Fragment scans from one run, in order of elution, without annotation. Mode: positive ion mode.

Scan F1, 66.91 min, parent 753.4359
strong (>30%): 361.422 379.402 735.918 736.634
medium (5-30%): 340.021 362.400 364.343 365.423 390.432 391.376 392.327 393.465 479.689 612.699 697.487 734.884
weak (<5%): 193.165 283.320 311.267 312.383 325.325 380.236 438.655 452.409 458.327 466.529 480.469 483.464 494.535 496.321 521.725 536.641 564.635 565.628 694.825 708.565

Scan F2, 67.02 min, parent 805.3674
strong (>30%): 788.256
medium (5-30%): 392.335 414.478 479.560 664.618 747.562 749.493 752.604 770.519 786.713
weak (<5%): 195.069 311.252 337.339 361.299 375.450 382.936 393.454 413.277 423.185 424.463 437.475 451.455 465.490 521.581 546.925 549.582 588.481 648.796 725.871 733.673 745.663 746.480 751.598 769.182 772.637 789.027

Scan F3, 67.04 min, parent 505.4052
strong (>30%): 487.580 488.346
medium (5-30%): 241.228 301.305 449.474 450.262 455.478 460.479 469.542 477.557 486.512
weak (<5%): 139.156 175.187 193.160 203.203 212.267 219.207 227.078 253.135 277.113 283.301 291.353 323.314 331.323 345.299 379.740 389.447 393.320 405.495 407.331 421.300 433.414 446.700 456.381 473.723 497.005

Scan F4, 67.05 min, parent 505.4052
strong (>30%): 487.561 488.451
medium (5-30%): 281.272 361.363 369.334 433.496 450.170 474.257
weak (<5%): 137.152 146.974 165.092 179.170 203.218 207.250 233.270 235.275 249.230 253.173 267.324 283.300 287.352 295.318 309.103 335.357 347.359 351.307 393.460 395.453 407.431 408.326 417.374 435.509 448.888 451.152 456.542 491.555

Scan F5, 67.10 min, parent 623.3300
strong (>30%): 117.011 361.100 417.163 623.327
medium (5-30%): 147.022 165.033 215.085 323.180 331.089 353.191 371.202 387.153
weak (<5%): 159.022 211.054 229.005 305.037 433.156 434.162 511.197

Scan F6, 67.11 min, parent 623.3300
strong (>30%): 417.165
medium (5-30%): 361.093 567.274
weak (<5%): 387.134 417.978 565.672

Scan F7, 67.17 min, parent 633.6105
strong (>30%): 615.658
medium (5-30%): 264.307 283.248 575.696 597.718 614.730 616.650
weak (<5%): 183.197 195.116 196.235 267.268 269.187 271.217 291.298 297.361 311.251 377.655 379.459 380.344 381.298 447.546 449.539 506.240 517.606 543.560 545.503 561.685 573.509 587.578 588.683 589.860 590.688 598.635 602.861 603.998 606.367

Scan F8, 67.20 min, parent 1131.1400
strong (>30%): 565.691 566.676 875.204 1049.702 1113.179 1114.455
medium (5-30%): 426.349 431.434 467.391 534.680 535.594 547.389 571.811 642.416 705.607 714.907 715.931 731.801 748.880 771.930 837.995 841.271 888.852 907.423 945.659 978.026 995.057 1033.224 1035.126 1039.045 1074.828 1075.715 1088.007 1096.130 1101.725 1112.523

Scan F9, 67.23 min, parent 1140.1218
strong (>30%): 621.371 676.556 1105.081 1122.064
medium (5-30%): 305.214 309.338 310.333 339.233 348.903 394.265 453.146 477.485 484.531 511.259 518.620 519.424 520.258 533.682 576.405 591.507 685.021 744.234 752.034 754.935 813.717 829.228 833.625 936.798 966.848 977.695 989.003 1027.964 1068.613 1087.886 1096.970 1122.888

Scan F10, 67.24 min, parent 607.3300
strong (>30%): 551.390
medium (5-30%): 241.087 271.233 272.212 273.231 279.104 280.092 281.130 297.112 298.146 323.368 335.187 336.208 337.222 478.516 494.255 495.308 550.346 589.632
weak (<5%): 215.159 223.038 224.048 242.089 267.258 299.166 343.098 353.284 354.297 400.260 438.313 493.209 549.322

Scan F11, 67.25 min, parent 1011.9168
strong (>30%): 787.337 843.403 899.466 955.528
medium (5-30%): 104.990 135.046 191.034 334.350 434.291 442.958 453.016 532.494 627.627 635.342 828.477
weak (<5%): 294.365

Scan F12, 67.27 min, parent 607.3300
strong (>30%): 551.341
medium (5-30%): 241.034 272.197 273.179 279.104 280.090 281.119 298.105 323.360 335.190 336.201 337.162 494.248 495.336 550.351 589.605
weak (<5%): 216.102 223.028 224.057 242.095 267.318 271.177 297.125 299.107 309.342 354.251 478.519 549.313 552.133

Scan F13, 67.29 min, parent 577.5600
strong (>30%): 295.260 487.502 505.501 559.578 560.560
medium (5-30%): 282.238 283.258 284.286 293.285 294.266 296.230 307.276 309.301 310.369 311.288 312.371 313.359 327.399 339.392 523.521 548.635 561.179
weak (<5%): 247.219 265.201 277.318 281.313 292.314 299.325 308.276 321.391 325.394 517.499 549.628

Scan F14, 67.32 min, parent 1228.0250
strong (>30%): 565.691
medium (5-30%): 309.361 353.438 586.374 956.880 1163.205 1171.490 1183.955 1192.184 1193.616 1209.996
weak (<5%): 260.172 282.304 296.364 357.239 628.070 663.689 713.730 754.900 783.811 794.933 856.855 895.535 930.612 935.903 984.143 1029.957 1034.884 1041.875 1134.874 1137.094 1151.141 1162.220 1209.191

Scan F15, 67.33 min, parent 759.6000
strong (>30%): 314.309
medium (5-30%): 184.075 195.038
weak (<5%): 508.026

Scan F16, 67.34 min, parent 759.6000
strong (>30%): 194.986 314.328 565.639
medium (5-30%): 184.105 281.122 508.103
weak (<5%): 230.267 503.417 504.235 505.304 520.141 536.235 550.257 578.145 690.366 740.816 741.684 742.846

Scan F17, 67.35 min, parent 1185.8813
strong (>30%): 565.678 769.496 781.874 1126.990 1167.219 1167.970
medium (5-30%): 311.313 521.575 523.362 526.757 549.466 551.575 575.759 648.704 654.620 735.913 747.523 759.663 763.693 771.771 778.797 880.775 934.206 957.521 959.550 973.556 979.033 983.698 1016.078 1033.126 1055.954 1111.161 1121.338 1130.862 1132.539 1164.367

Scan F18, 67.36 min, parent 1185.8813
strong (>30%): 565.647 583.513 645.965 959.974 1168.130
medium (5-30%): 376.299 515.375 555.813 589.326 615.029 621.422 649.614 807.746 848.724 869.882 875.689 885.710 897.045 929.914 1014.921 1020.042 1057.157 1057.862 1072.424 1079.698 1098.099 1098.710 1120.492 1129.998 1134.111 1142.036 1146.792 1149.142 1153.146 1166.895 1168.935

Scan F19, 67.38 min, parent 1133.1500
strong (>30%): 469.544 470.500 686.573 963.488 1073.077 1097.128 1102.394 1107.859 1115.694
medium (5-30%): 437.446 465.750 491.241 497.111 545.611 685.657 688.279 692.869 747.751 758.372 827.896 871.664 899.904 927.555 943.745 947.710 1004.771 1036.508 1050.976 1055.993 1077.230 1082.533 1097.965 1114.274 1116.629 1117.317 1124.297

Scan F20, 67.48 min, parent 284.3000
strong (>30%): 249.276 266.250 267.256
medium (5-30%): 158.192 256.306
weak (<5%): 151.187 168.210 177.218 224.280 239.101 247.309 268.105

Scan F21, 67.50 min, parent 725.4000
strong (>30%): 351.354 707.902 708.660
medium (5-30%): 340.062 364.335 706.825
weak (<5%): 237.087 251.190 283.252 311.310 352.265 362.324 365.362 440.505 441.538 451.445 454.368 468.665 473.204 531.542 536.639 550.661 554.465 578.655 588.681 600.405 669.604 673.773 690.569 693.552

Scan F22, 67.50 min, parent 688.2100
strong (>30%): 149.046 225.045 357.071 359.034 360.032 361.030 362.029 363.027
medium (5-30%): 150.045 151.043 167.057 221.087 222.088 223.083 226.045 227.042 239.097 240.098 241.094 285.012 287.009 299.064 300.064 301.062 341.019 342.022 343.019 344.019 345.018 355.072 356.075 358.072 402.987 431.090 432.089 433.089

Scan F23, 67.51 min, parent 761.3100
strong (>30%): 314.308 315.312 761.312
medium (5-30%): 184.075
weak (<5%): 104.071 118.088 508.025

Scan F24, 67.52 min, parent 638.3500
strong (>30%): 283.266 311.298 582.252
medium (5-30%): 525.187 526.188 581.247
weak (<5%): 342.340 393.091 394.094

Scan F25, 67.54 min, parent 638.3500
strong (>30%): 582.314
medium (5-30%): 283.260 311.281 581.232 619.616 620.674 621.476
weak (<5%): 526.240 565.576 583.223

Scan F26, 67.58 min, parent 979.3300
strong (>30%): 693.614 881.657 923.740 950.912 960.809 961.882
medium (5-30%): 309.263 311.198 357.417 439.435 479.349 508.525 539.639 547.818 596.273 603.288 617.779 697.778 713.786 722.729 723.816 751.398 778.025 789.714 831.907 861.640 865.740 867.460 918.062 925.777 926.812 942.828 943.846 945.827 947.058 954.706

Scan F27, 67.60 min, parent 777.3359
strong (>30%): 184.075
medium (5-30%): 185.079 186.080 735.193
weak (<5%): 143.058 162.810 182.018 189.068 260.022 292.714 310.314 323.221 382.671 430.989 609.514 615.114 707.596 707.656 729.215

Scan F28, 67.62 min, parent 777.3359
strong (>30%): 184.101 479.493 664.509 758.752 759.806 760.662
medium (5-30%): 185.140 186.137 297.158 325.301 353.355 365.779 381.441 392.415 394.401 423.501 437.449 496.568 506.407 507.548 521.704 524.059 535.650 583.181 591.592 602.634 635.770 660.671 665.399 687.816 704.744 716.532 717.738 721.764 735.056 741.760

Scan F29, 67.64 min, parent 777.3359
strong (>30%): 184.068 664.627 758.684 759.744 760.613
medium (5-30%): 283.315 388.337 390.323 395.463 465.441 475.709 493.700 506.018 507.588 510.549 521.521 534.639 548.607 592.596 595.636 607.659 608.471 609.419 652.588 653.899 663.783 704.818 705.766 716.954 717.872 721.841 732.715 733.706 734.889 740.820 768.883

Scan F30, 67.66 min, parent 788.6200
strong (>30%): 184.040
medium (5-30%): 342.360 732.393
weak (<5%): 185.028 733.364 770.923

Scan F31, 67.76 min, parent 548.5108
strong (>30%): 282.288 284.285 475.450 530.567
medium (5-30%): 247.224 265.264 281.334 294.268 309.285 310.319 312.309 436.387 531.555
weak (<5%): 225.083 264.255 283.292 295.193 338.258 419.377 449.207 464.493 474.452 490.733 492.415 506.445 512.497 513.548 520.786

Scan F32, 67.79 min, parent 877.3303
strong (>30%): 577.618 578.688 842.326 842.944 858.989 859.871 860.528
medium (5-30%): 369.339 370.918 423.480 533.255 564.667 567.468 575.367 576.743 592.640 603.730 604.658 613.541 621.839 625.079 643.261 661.606 691.752 701.855 703.876 775.873 791.786 795.699 814.859 816.027 816.686 818.871 824.854 826.723 832.383

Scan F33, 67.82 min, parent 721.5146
strong (>30%): 184.061
medium (5-30%): 185.076 311.334 339.390 397.302 703.685
weak (<5%): 269.324 283.352 297.238 325.306 371.297 395.681 423.479 437.407 451.454 465.523 479.467 648.642 649.675 661.568 664.649 665.535 685.583 702.758

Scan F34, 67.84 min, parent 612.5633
strong (>30%): 264.271 500.247
medium (5-30%): 149.046 221.086 285.012 287.009 299.064 355.072 357.070 443.181 444.184 499.245 556.311
weak (<5%): 95.086 123.118 167.057 168.103 196.208 222.087 239.097 241.093 283.049 283.267 286.011 300.064 301.061 310.878 311.295 346.980 356.075 388.116 395.171 402.986 421.000 479.770 580.551

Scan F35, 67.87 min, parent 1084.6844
strong (>30%): 1011.656 1067.740
medium (5-30%): 1028.696
weak (<5%): 955.599 972.673 1012.510 1027.705

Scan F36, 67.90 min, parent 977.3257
strong (>30%): 613.419 633.621 701.565 865.704 892.658 959.758
medium (5-30%): 311.121 477.786 479.882 503.697 516.714 526.716 533.341 534.958 623.546 684.006 694.159 705.773 709.119 724.336 780.943 807.854 808.994 821.834 868.083 888.249 889.941 901.111 912.709 913.673 919.771 943.773 945.767 955.129 958.994 960.647

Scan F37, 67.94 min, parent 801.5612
strong (>30%): 219.095
medium (5-30%): 184.003 728.452 782.723 783.790 784.662
weak (<5%): 203.088 504.185 559.558 560.344 660.430

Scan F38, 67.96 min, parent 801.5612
strong (>30%): 219.155
medium (5-30%): 184.069 203.207 728.616 783.043 784.017 784.695
weak (<5%): 185.113 560.466 616.042 672.502

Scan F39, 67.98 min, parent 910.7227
strong (>30%): 833.764 892.873
medium (5-30%): 370.763 430.447 437.536 455.304 475.033 479.330 503.138 514.982 525.616 601.649 636.815 640.672 657.370 658.403 665.749 679.872 700.285 715.527 721.758 735.678 749.540 783.776 806.071 808.925 810.853 831.859 836.774 838.617 847.964 854.643 857.970 866.101 874.906 893.970

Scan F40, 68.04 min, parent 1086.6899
strong (>30%): 1013.675 1069.752
medium (5-30%): 1012.614 1069.075
weak (<5%): 957.649 1030.802

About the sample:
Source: Mus musculus
MS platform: LTQ Orbitrap Velos
Preparation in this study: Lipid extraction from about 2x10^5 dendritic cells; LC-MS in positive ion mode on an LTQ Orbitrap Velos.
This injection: time: 0 h; treatment: untreated; material: dendritic cells; method: lipidomics, positive mode, LTQ Orbitrap Velos
Study: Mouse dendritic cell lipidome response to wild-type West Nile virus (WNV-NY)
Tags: omics, proteomics, West Nile virus
